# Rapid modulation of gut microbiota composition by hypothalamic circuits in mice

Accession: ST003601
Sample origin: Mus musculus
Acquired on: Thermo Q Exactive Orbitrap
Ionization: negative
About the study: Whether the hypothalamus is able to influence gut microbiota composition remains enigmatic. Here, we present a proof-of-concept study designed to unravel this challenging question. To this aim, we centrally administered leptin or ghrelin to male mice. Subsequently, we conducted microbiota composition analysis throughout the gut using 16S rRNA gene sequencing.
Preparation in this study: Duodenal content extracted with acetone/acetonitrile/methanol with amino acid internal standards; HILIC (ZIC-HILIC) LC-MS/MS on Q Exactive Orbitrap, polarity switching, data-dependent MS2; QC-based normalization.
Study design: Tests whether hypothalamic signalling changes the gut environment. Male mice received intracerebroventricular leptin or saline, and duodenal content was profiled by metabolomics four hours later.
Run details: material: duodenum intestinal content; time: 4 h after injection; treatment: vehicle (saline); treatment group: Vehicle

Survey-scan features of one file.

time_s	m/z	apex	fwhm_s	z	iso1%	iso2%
1320	228.9829	6.9e4	35	-	-	-
1320	197.8530	6.9e4	48	-	-	-
1320	178.9215	5.8e4	141	-	-	-
1320	98.0255	4.7e4	67	-	-	-
1320	289.9023	4.5e4	19	-	-	-
1320	217.8781	4.4e4	106	-	-	-
1320	159.9876	4.1e4	35	-	-	-
1320	140.0367	3.5e4	42	-	-	-
1323	91.0278	4.6e5	64	-	-	-
1323	90.9821	3.0e5	13	-	-	-
1323	214.9544	4.4e4	42	-	-	-
1323	400.2794	4.2e4	67	-	-	-
1323	164.9582	3.8e4	26	-	-	-
1323	179.9041	2.6e4	19	-	-	-
1327	228.9992	1.4e5	42	-	-	-
1327	113.0258	6.1e4	35	-	-	-
1327	115.0051	5.4e4	16	-	-	-
1327	137.0368	5.3e4	61	-	-	-
1330	158.9797	8.7e4	77	-	-	-
1330	84.9913	4.8e4	55	-	-	-
1330	174.8299	3.7e4	38	-	-	-
1330	243.0623	3.6e4	38	-	-	-
1330	172.9424	3.3e4	29	-	-	-
1330	154.0635	3.1e4	42	-	-	-
1330	163.9301	3.0e4	16	-	-	-
1330	138.8616	2.9e4	32	-	-	-
1333	190.9294	6.6e5	594	-	-	-
1333	68.9958	3.2e5	29	-	-	-
1333	137.0257	8.5e4	61	-	-	-
1333	171.0788	6.4e4	42	-	-	-
1333	117.0572	6.0e4	125	-	-	-
1333	145.9510	4.7e4	148	-	-	-
1333	162.9837	4.5e4	38	-	-	-
1333	182.8976	4.4e4	77	-	-	-
1333	152.9971	4.2e4	32	-	-	-
1333	216.8848	3.9e4	80	-	-	-
1333	316.9482	3.4e4	16	-	-	-
1336	88.0046	4.9e4	106	-	-	-
1336	295.2280	3.4e4	42	-	-	-
1339	188.9502	6.9e4	103	-	-	-
1339	96.0101	4.8e4	45	-	-	-
1343	177.9066	5.1e4	51	-	-	-
1343	255.9220	3.4e4	23	-	-	-
1346	258.9158	1.5e5	128	-	-	-
1346	275.9061	7.9e4	90	-	-	-
1346	226.9098	3.6e4	32	-	-	-
1346	135.9723	3.1e4	26	-	-	-
1346	292.9868	3.1e4	42	-	-	-
1346	185.0939	2.9e4	29	-	-	-
1349	90.9869	7.8e4	103	-	-	-
1352	90.9816	4.4e5	35	-	-	-
1352	146.9399	2.4e5	649	-	-	-
1352	143.8662	1.6e5	125	-	-	-
1352	326.9037	7.5e4	48	-	-	-
1352	155.8755	3.4e4	32	-	-	-
1352	209.9199	3.2e4	64	-	-	-
1356	68.9958	2.9e5	22	-	-	-
1356	248.8873	6.5e4	39	-	-	-
1356	173.0941	4.8e4	131	-	-	-
1356	343.8941	4.3e4	87	-	-	-
1356	179.9038	4.0e4	22	-	-	-
1356	188.8587	3.9e4	22	-	-	-
1356	401.2915	3.5e4	16	-	-	-
1356	163.9302	3.3e4	13	-	-	-
1359	90.9117	4.0e4	67	-	-	-
1359	151.0625	3.9e4	42	-	-	-
1359	265.8773	3.7e4	93	-	-	-
1359	74.0249	3.3e4	42	-	-	-
1359	145.8632	3.1e4	42	-	-	-
1362	144.0678	6.2e4	224	-	-	-
1362	128.8794	4.3e4	90	-	-	-
1362	165.8378	4.1e4	71	-	-	-
1365	72.9933	4.2e4	151	-	-	-
1365	159.0675	3.8e4	51	-	-	-
1365	114.0209	3.3e4	29	-	-	-
1365	130.0636	3.1e4	35	-	-	-
1372	226.9097	3.5e4	29	-	-	-
1372	185.8463	3.4e4	32	-	-	-
1375	84.9913	4.4e4	39	-	-	-
1375	191.8630	4.3e4	61	-	-	-
1375	116.9086	4.2e4	42	-	-	-
1375	173.0577	3.8e4	45	-	-	-
1375	142.9975	3.7e4	26	-	-	-
1378	182.9809	7.8e4	22	-	-	-
1378	140.0367	5.0e4	106	-	-	-
1378	181.9482	3.8e4	51	-	-	-
1381	187.0986	7.2e4	45	-	-	-
1381	119.0363	5.5e4	148	-	-	-
1388	122.0261	1.1e5	591	-	-	-
1388	248.9606	1.0e5	74	-	-	-
1388	265.9505	8.7e4	51	-	-	-
1388	199.8059	5.8e4	48	-	-	-
1388	137.0469	5.0e4	199	-	-	-
1388	98.0259	4.6e4	32	-	-	-
1388	157.9719	3.9e4	35	-	-	-
1391	91.0275	4.3e5	61	-	-	-
1391	90.9809	4.3e5	19	-	-	-
1391	115.0162	5.5e4	158	-	-	-
1394	87.0095	3.9e5	690	-	-	-
1394	228.9827	6.8e4	42	-	-	-
